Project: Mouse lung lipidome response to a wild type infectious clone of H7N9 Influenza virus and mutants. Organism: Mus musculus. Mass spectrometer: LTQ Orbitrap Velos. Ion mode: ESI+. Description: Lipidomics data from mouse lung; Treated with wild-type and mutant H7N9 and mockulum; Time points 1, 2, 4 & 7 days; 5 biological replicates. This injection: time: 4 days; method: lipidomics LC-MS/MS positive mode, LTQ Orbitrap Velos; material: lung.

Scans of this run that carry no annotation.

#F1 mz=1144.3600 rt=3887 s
MZ=431.1968|INT=100
MZ=450.4341|INT=48
MZ=483.2632|INT=34
MZ=532.3273|INT=86
MZ=537.3383|INT=51
MZ=647.7318|INT=49
MZ=691.4033|INT=35
MZ=705.6188|INT=67
MZ=745.5848|INT=38
MZ=795.7837|INT=54
MZ=810.3016|INT=29
MZ=817.6102|INT=43
MZ=823.8849|INT=30
MZ=839.2472|INT=33
MZ=860.4885|INT=44
MZ=875.2513|INT=29
MZ=892.5381|INT=62
MZ=912.0111|INT=78
MZ=939.5770|INT=51
MZ=1044.0582|INT=45
MZ=1113.8234|INT=41
MZ=1126.2100|INT=93

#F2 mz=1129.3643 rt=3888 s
MZ=429.2739|INT=27
MZ=472.2031|INT=38
MZ=504.3719|INT=29
MZ=517.7102|INT=27
MZ=600.4586|INT=21
MZ=764.8110|INT=24
MZ=795.6287|INT=29
MZ=838.7976|INT=41
MZ=864.9537|INT=21
MZ=906.0071|INT=19
MZ=926.9327|INT=35
MZ=948.5616|INT=32
MZ=971.0157|INT=52
MZ=984.8325|INT=21
MZ=989.8297|INT=23
MZ=1000.9944|INT=22
MZ=1054.4413|INT=100
MZ=1068.0963|INT=21
MZ=1071.1272|INT=72
MZ=1111.6488|INT=45
MZ=1113.3662|INT=25
MZ=1114.0702|INT=60

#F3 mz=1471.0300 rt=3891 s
MZ=599.6660|INT=38
MZ=623.8473|INT=24
MZ=736.6385|INT=23
MZ=793.8469|INT=29
MZ=803.9686|INT=21
MZ=820.5980|INT=21
MZ=847.7239|INT=42
MZ=851.6854|INT=61
MZ=869.4104|INT=52
MZ=870.5951|INT=37
MZ=871.5193|INT=78
MZ=872.6943|INT=50
MZ=873.6141|INT=21
MZ=878.6058|INT=71
MZ=895.5306|INT=98
MZ=896.5190|INT=24
MZ=897.6753|INT=100
MZ=898.7322|INT=57
MZ=1217.4713|INT=37
MZ=1411.2131|INT=29
MZ=1438.5944|INT=63
MZ=1453.3771|INT=33

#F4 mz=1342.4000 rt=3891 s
MZ=312.1287|INT=16
MZ=326.9841|INT=15
MZ=342.0323|INT=17
MZ=356.1793|INT=17
MZ=375.0902|INT=22
MZ=431.1683|INT=100
MZ=505.1003|INT=27
MZ=530.0112|INT=17
MZ=579.1704|INT=20
MZ=601.6426|INT=17
MZ=727.6954|INT=16
MZ=849.8176|INT=18
MZ=941.1981|INT=14
MZ=1056.5236|INT=18
MZ=1058.0402|INT=20
MZ=1123.8916|INT=22
MZ=1202.5377|INT=18
MZ=1265.3518|INT=21
MZ=1279.5746|INT=36
MZ=1283.1604|INT=35
MZ=1311.3357|INT=24
MZ=1324.1565|INT=30

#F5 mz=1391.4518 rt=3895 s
MZ=366.1303|INT=22
MZ=767.6523|INT=55
MZ=789.5304|INT=100
MZ=968.9520|INT=61
MZ=1028.4928|INT=11
MZ=1122.7509|INT=52
MZ=1166.1359|INT=39
MZ=1168.2246|INT=45
MZ=1173.1678|INT=13
MZ=1234.9344|INT=56
MZ=1318.1659|INT=33
MZ=1331.0009|INT=73
MZ=1346.4069|INT=24
MZ=1356.0918|INT=61
MZ=1374.3167|INT=82

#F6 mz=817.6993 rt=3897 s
MZ=184.0164|INT=100
MZ=185.0121|INT=17
MZ=186.0164|INT=5
MZ=798.7478|INT=10
MZ=799.7938|INT=15

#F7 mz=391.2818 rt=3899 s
MZ=71.0978|INT=14
MZ=113.0313|INT=35
MZ=148.9826|INT=98
MZ=166.9585|INT=22
MZ=233.1070|INT=2
MZ=261.0494|INT=21
MZ=279.1039|INT=100
MZ=373.3207|INT=10
MZ=374.3452|INT=2

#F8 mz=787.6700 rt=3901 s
MZ=183.9997|INT=100
MZ=184.8197|INT=3
MZ=392.3062|INT=11
MZ=393.3746|INT=6
MZ=395.3835|INT=3
MZ=396.3552|INT=2
MZ=646.6882|INT=4
MZ=769.6960|INT=28

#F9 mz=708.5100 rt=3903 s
MZ=184.0721|INT=24
MZ=185.0758|INT=6
MZ=186.0765|INT=3
MZ=439.2010|INT=10
MZ=495.2631|INT=97
MZ=551.3250|INT=100
MZ=607.3876|INT=43
MZ=663.4501|INT=7

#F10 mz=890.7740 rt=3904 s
MZ=95.0850|INT=3
MZ=100.1114|INT=5
MZ=109.1008|INT=4
MZ=124.9987|INT=3
MZ=146.9809|INT=49
MZ=184.0721|INT=100
MZ=207.9966|INT=6
MZ=683.6019|INT=2
MZ=685.6077|INT=20
MZ=705.5831|INT=2
MZ=707.5896|INT=52
MZ=803.5488|INT=4
MZ=831.5754|INT=8

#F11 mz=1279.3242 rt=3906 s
MZ=266.8589|INT=27
MZ=340.9171|INT=43
MZ=342.0695|INT=18
MZ=355.1315|INT=100
MZ=356.9684|INT=17
MZ=371.0759|INT=68
MZ=372.1396|INT=20
MZ=429.1635|INT=65
MZ=430.1737|INT=39
MZ=431.3093|INT=48
MZ=445.2725|INT=59
MZ=445.9979|INT=17
MZ=447.0408|INT=52
MZ=521.3367|INT=21
MZ=648.4493|INT=17
MZ=778.6444|INT=20
MZ=823.8113|INT=18
MZ=845.9514|INT=16
MZ=983.6198|INT=18
MZ=1027.7770|INT=25
MZ=1262.8749|INT=27
MZ=1264.1533|INT=16

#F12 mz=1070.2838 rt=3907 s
MZ=237.0147|INT=100
MZ=238.0227|INT=39
MZ=266.9747|INT=6
MZ=281.0120|INT=7
MZ=311.0453|INT=20
MZ=312.1842|INT=7
MZ=341.0527|INT=9
MZ=355.0465|INT=22
MZ=356.1245|INT=8
MZ=371.0977|INT=10
MZ=372.1534|INT=6
MZ=385.1372|INT=6
MZ=429.1944|INT=14
MZ=430.0364|INT=5
MZ=445.2328|INT=6
MZ=446.1809|INT=6
MZ=504.1309|INT=6
MZ=533.2722|INT=5
MZ=607.2867|INT=8
MZ=608.2225|INT=9
MZ=682.2423|INT=6
MZ=1052.9578|INT=6

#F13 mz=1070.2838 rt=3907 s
MZ=236.9618|INT=100
MZ=266.9468|INT=6
MZ=281.0833|INT=7
MZ=311.0642|INT=21
MZ=324.9846|INT=2
MZ=340.9698|INT=8
MZ=355.0200|INT=20
MZ=371.0605|INT=14
MZ=385.1401|INT=5
MZ=429.0679|INT=15
MZ=445.1352|INT=10
MZ=459.1751|INT=9
MZ=503.1748|INT=7
MZ=519.0925|INT=5
MZ=533.1819|INT=7
MZ=607.1798|INT=11
MZ=681.1832|INT=8
MZ=755.2582|INT=9
MZ=1037.3430|INT=3
MZ=1038.3247|INT=4
MZ=1052.0798|INT=4

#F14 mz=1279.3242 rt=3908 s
MZ=280.9949|INT=39
MZ=281.9592|INT=37
MZ=324.9836|INT=39
MZ=326.1208|INT=27
MZ=341.0791|INT=43
MZ=342.1201|INT=38
MZ=355.1486|INT=80
MZ=356.1356|INT=68
MZ=371.0226|INT=40
MZ=372.0788|INT=52
MZ=429.1748|INT=63
MZ=430.1740|INT=24
MZ=445.1775|INT=82
MZ=446.2054|INT=25
MZ=503.3755|INT=30
MZ=504.2831|INT=30
MZ=520.1927|INT=19
MZ=807.6035|INT=20
MZ=823.9178|INT=36
MZ=1220.1488|INT=35
MZ=1261.0614|INT=100
MZ=1262.1389|INT=22

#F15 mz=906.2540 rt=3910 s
MZ=147.0648|INT=4
MZ=149.0441|INT=55
MZ=167.0544|INT=11
MZ=184.0719|INT=4
MZ=207.0309|INT=4
MZ=221.0831|INT=63
MZ=225.0416|INT=45
MZ=239.0935|INT=33
MZ=266.9973|INT=7
MZ=281.0497|INT=40
MZ=285.0081|INT=39
MZ=295.1012|INT=4
MZ=299.0602|INT=51
MZ=341.0161|INT=60
MZ=344.9745|INT=11
MZ=355.0680|INT=100
MZ=359.0267|INT=94
MZ=400.9824|INT=16
MZ=415.0344|INT=19
MZ=418.9932|INT=9
MZ=429.0865|INT=29
MZ=475.0009|INT=4

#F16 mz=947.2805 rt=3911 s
MZ=465.4859|INT=31
MZ=588.6390|INT=24
MZ=600.5885|INT=21
MZ=627.7150|INT=22
MZ=643.6272|INT=28
MZ=674.5933|INT=32
MZ=690.3134|INT=50
MZ=821.7166|INT=25
MZ=824.1835|INT=23
MZ=826.7264|INT=23
MZ=827.6954|INT=48
MZ=835.0266|INT=35
MZ=848.0570|INT=22
MZ=866.0603|INT=26
MZ=879.8600|INT=27
MZ=881.8661|INT=32
MZ=883.9237|INT=59
MZ=902.0382|INT=24
MZ=912.0200|INT=53
MZ=928.9900|INT=100
MZ=930.0403|INT=40
MZ=931.3751|INT=47

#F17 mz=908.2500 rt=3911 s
MZ=149.0440|INT=85
MZ=167.0544|INT=20
MZ=221.0830|INT=91
MZ=222.0836|INT=20
MZ=225.0416|INT=62
MZ=239.0935|INT=42
MZ=281.0496|INT=47
MZ=285.0082|INT=41
MZ=299.0601|INT=57
MZ=300.0609|INT=20
MZ=301.0573|INT=21
MZ=341.0160|INT=65
MZ=342.0165|INT=27
MZ=343.0142|INT=28
MZ=355.0678|INT=100
MZ=356.0688|INT=53
MZ=357.0656|INT=58
MZ=359.0266|INT=86
MZ=360.0268|INT=43
MZ=361.0240|INT=45
MZ=429.0869|INT=25
MZ=431.0851|INT=22

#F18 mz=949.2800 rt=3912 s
MZ=325.3817|INT=27
MZ=347.4264|INT=27
MZ=389.2925|INT=31
MZ=415.2741|INT=23
MZ=587.0627|INT=32
MZ=599.8097|INT=61
MZ=620.6619|INT=29
MZ=624.4961|INT=33
MZ=805.4788|INT=31
MZ=809.7595|INT=24
MZ=813.6012|INT=53
MZ=824.7509|INT=58
MZ=831.8131|INT=34
MZ=839.0791|INT=28
MZ=839.8845|INT=36
MZ=854.6207|INT=43
MZ=864.7729|INT=100
MZ=891.5536|INT=45
MZ=903.8583|INT=30
MZ=907.5684|INT=40
MZ=931.1031|INT=82
MZ=931.9675|INT=73

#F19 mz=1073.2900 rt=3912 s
MZ=163.0594|INT=4
MZ=223.0623|INT=6
MZ=237.0779|INT=100
MZ=238.0785|INT=34
MZ=239.0746|INT=20
MZ=240.0761|INT=3
MZ=253.7995|INT=3
MZ=311.0962|INT=5

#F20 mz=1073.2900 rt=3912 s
MZ=237.0540|INT=100
MZ=238.0159|INT=58
MZ=239.1043|INT=38
MZ=239.9552|INT=9
MZ=311.1537|INT=26
MZ=312.1127|INT=14
MZ=355.1906|INT=13
MZ=356.0873|INT=17
MZ=357.1609|INT=13
MZ=371.2165|INT=11
MZ=372.1776|INT=10
MZ=373.1508|INT=8
MZ=385.1147|INT=9
MZ=387.1868|INT=10
MZ=429.0743|INT=10
MZ=431.1650|INT=9
MZ=432.4003|INT=7
MZ=445.1834|INT=9
MZ=446.2498|INT=12
MZ=684.2949|INT=10
MZ=758.3336|INT=8
MZ=1041.3649|INT=12

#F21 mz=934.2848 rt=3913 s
MZ=393.1302|INT=29
MZ=429.2638|INT=24
MZ=451.3951|INT=27
MZ=577.4864|INT=25
MZ=589.5841|INT=25
MZ=605.5998|INT=60
MZ=606.6133|INT=56
MZ=631.5415|INT=65
MZ=632.5979|INT=28
MZ=633.5610|INT=54
MZ=677.4586|INT=57
MZ=678.7924|INT=44
MZ=695.6326|INT=42
MZ=838.8943|INT=27
MZ=852.7675|INT=24
MZ=871.2950|INT=29
MZ=873.9052|INT=24
MZ=875.4897|INT=35
MZ=888.9104|INT=68
MZ=898.4298|INT=31
MZ=915.9495|INT=100
MZ=916.8058|INT=98

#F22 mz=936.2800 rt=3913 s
MZ=356.1640|INT=20
MZ=430.1595|INT=65
MZ=431.3764|INT=24
MZ=579.7791|INT=31
MZ=602.6246|INT=34
MZ=605.5920|INT=31
MZ=606.5388|INT=29
MZ=634.6451|INT=25
MZ=635.9540|INT=22
MZ=683.2338|INT=41
MZ=761.5760|INT=23
MZ=798.0715|INT=35
MZ=819.7191|INT=22
MZ=850.9274|INT=33
MZ=872.8047|INT=31
MZ=876.5447|INT=44
MZ=878.1119|INT=33
MZ=890.9949|INT=48
MZ=893.5780|INT=22
MZ=917.9606|INT=53
MZ=918.8939|INT=100
MZ=920.0081|INT=36

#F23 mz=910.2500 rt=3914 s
MZ=149.0441|INT=97
MZ=221.0830|INT=89
MZ=222.0834|INT=38
MZ=223.0791|INT=39
MZ=225.0418|INT=62
MZ=239.0935|INT=35
MZ=281.0497|INT=40
MZ=285.0086|INT=41
MZ=299.0600|INT=60
MZ=301.0575|INT=42
MZ=341.0157|INT=44
MZ=342.0174|INT=30
MZ=343.0139|INT=53
MZ=355.0688|INT=71
MZ=356.0685|INT=68
MZ=357.0659|INT=100
MZ=358.0667|INT=34
MZ=359.0282|INT=66
MZ=360.0271|INT=52
MZ=361.0243|INT=80
MZ=362.0240|INT=34
MZ=431.0851|INT=30

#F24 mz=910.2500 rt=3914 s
MZ=267.0093|INT=6
MZ=269.0229|INT=5
MZ=281.0522|INT=9
MZ=282.0804|INT=6
MZ=283.0390|INT=8
MZ=341.0851|INT=18
MZ=342.0423|INT=12
MZ=343.0530|INT=24
MZ=344.0638|INT=10
MZ=345.0404|INT=5
MZ=355.1333|INT=28
MZ=356.1092|INT=29
MZ=357.0945|INT=47
MZ=358.0860|INT=15
MZ=359.0699|INT=11
MZ=429.1188|INT=38
MZ=430.1438|INT=46
MZ=431.1342|INT=100
MZ=432.1132|INT=43
MZ=433.1146|INT=38
MZ=505.1687|INT=7
MZ=893.2173|INT=12

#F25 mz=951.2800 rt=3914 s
MZ=311.0349|INT=24
MZ=352.3593|INT=18
MZ=371.1904|INT=17
MZ=430.2364|INT=22
MZ=458.4033|INT=18
MZ=468.4429|INT=42
MZ=577.5554|INT=16
MZ=579.2297|INT=21
MZ=583.6169|INT=28
MZ=609.7954|INT=23
MZ=617.6914|INT=39
MZ=669.6360|INT=17
MZ=764.9753|INT=32
MZ=835.7299|INT=27
MZ=837.8289|INT=23
MZ=864.5214|INT=18
MZ=892.7427|INT=44
MZ=908.6772|INT=30
MZ=915.0160|INT=24
MZ=919.7345|INT=28
MZ=932.9136|INT=44
MZ=934.0773|INT=100

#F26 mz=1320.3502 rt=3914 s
MZ=612.5295|INT=36
MZ=633.0568|INT=67
MZ=749.5668|INT=29
MZ=804.2173|INT=36
MZ=845.7848|INT=19
MZ=871.6593|INT=47
MZ=881.4440|INT=29
MZ=884.8588|INT=52
MZ=961.7852|INT=76
MZ=1015.1271|INT=24
MZ=1018.5021|INT=27
MZ=1069.9865|INT=31
MZ=1102.6277|INT=28
MZ=1104.4395|INT=61
MZ=1105.0449|INT=24
MZ=1138.2145|INT=38
MZ=1236.9899|INT=21
MZ=1249.2469|INT=45
MZ=1260.1295|INT=60
MZ=1285.5150|INT=24
MZ=1290.9675|INT=25
MZ=1303.1090|INT=100

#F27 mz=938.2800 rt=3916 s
MZ=305.9343|INT=89
MZ=306.9522|INT=24
MZ=627.8671|INT=11
MZ=639.4573|INT=61
MZ=640.5017|INT=41
MZ=654.5078|INT=28
MZ=655.4961|INT=15
MZ=678.8715|INT=9
MZ=681.5155|INT=15
MZ=753.7480|INT=16
MZ=819.7986|INT=10
MZ=820.8011|INT=18
MZ=835.7290|INT=21
MZ=836.7269|INT=12
MZ=877.7687|INT=28
MZ=878.7334|INT=49
MZ=879.6211|INT=9
MZ=884.7407|INT=10
MZ=895.7170|INT=8
MZ=902.6672|INT=17
MZ=919.7937|INT=71
MZ=920.7189|INT=100

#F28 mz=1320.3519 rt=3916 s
MZ=379.1118|INT=63
MZ=557.6462|INT=31
MZ=590.4970|INT=60
MZ=619.4756|INT=43
MZ=694.5414|INT=96
MZ=792.8021|INT=32
MZ=837.7289|INT=60
MZ=930.0582|INT=46
MZ=955.8645|INT=33
MZ=1013.7413|INT=31
MZ=1056.2213|INT=74
MZ=1065.3132|INT=59
MZ=1116.8810|INT=38
MZ=1117.9061|INT=41
MZ=1206.2815|INT=48
MZ=1220.5398|INT=36
MZ=1257.7502|INT=52
MZ=1276.0923|INT=62
MZ=1289.5548|INT=37
MZ=1290.9825|INT=40
MZ=1297.8480|INT=33
MZ=1302.2527|INT=100

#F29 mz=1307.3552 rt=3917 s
MZ=342.0166|INT=20
MZ=355.1183|INT=43
MZ=372.2138|INT=43
MZ=429.1595|INT=26
MZ=430.1185|INT=21
MZ=445.0916|INT=21
MZ=615.3582|INT=22
MZ=627.0514|INT=20
MZ=676.5515|INT=27
MZ=767.9286|INT=21
MZ=827.0795|INT=23
MZ=1031.0248|INT=20
MZ=1137.2057|INT=20
MZ=1187.8041|INT=20
MZ=1193.0819|INT=24
MZ=1233.5815|INT=23
MZ=1246.3058|INT=38
MZ=1247.4792|INT=60
MZ=1261.6322|INT=22
MZ=1273.0568|INT=40
MZ=1289.3065|INT=100
MZ=1290.2222|INT=73

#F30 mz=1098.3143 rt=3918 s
MZ=557.4380|INT=17
MZ=792.1593|INT=21
MZ=810.8418|INT=17
MZ=814.7458|INT=30
MZ=837.6592|INT=61
MZ=868.9635|INT=16
MZ=892.7513|INT=26
MZ=922.2604|INT=15
MZ=923.9597|INT=23
MZ=937.8560|INT=25
MZ=958.0149|INT=17
MZ=964.4139|INT=26
MZ=982.9531|INT=15
MZ=1012.1234|INT=16
MZ=1022.4813|INT=23
MZ=1039.0997|INT=17
MZ=1041.1708|INT=40
MZ=1041.9668|INT=18
MZ=1064.0770|INT=25
MZ=1081.0768|INT=100
MZ=1081.9741|INT=75
MZ=1082.7311|INT=24
